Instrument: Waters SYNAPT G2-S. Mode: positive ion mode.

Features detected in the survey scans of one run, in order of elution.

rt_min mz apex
9.46 284.295 1.5e2
9.46 204.124 1.3e2
9.52 487.358 1.0e3
9.52 327.227 7.2e2
9.52 236.168 4.6e2
9.52 609.358 2.6e2
9.52 326.380 2.1e2
9.52 136.021 1.9e2
9.52 338.343 1.9e2
9.52 369.260 1.5e2
9.52 145.105 1.5e2
9.52 152.022 1.3e2
9.60 245.112 6.1e2
9.60 256.262 5.9e2
9.60 235.130 5.1e2
9.60 343.130 2.8e2
9.60 152.118 2.2e2
9.60 176.117 1.9e2
9.60 430.389 1.9e2
9.60 343.294 1.9e2
9.60 192.113 1.8e2
9.60 284.812 1.8e2
9.60 621.269 1.5e2
9.60 109.067 1.3e2
9.65 383.275 3.0e2
9.65 279.156 2.4e2
9.65 285.201 2.4e2
9.65 177.113 2.3e2
9.65 182.057 1.6e2
9.71 365.135 7.4e2
9.71 282.221 7.3e2
9.71 301.074 6.3e2
9.71 361.146 5.1e2
9.71 334.065 4.6e2
9.71 237.185 4.3e2
9.71 227.125 3.9e2
9.71 271.185 2.9e2
9.71 427.302 2.7e2
9.71 233.078 2.3e2
9.71 399.245 2.3e2
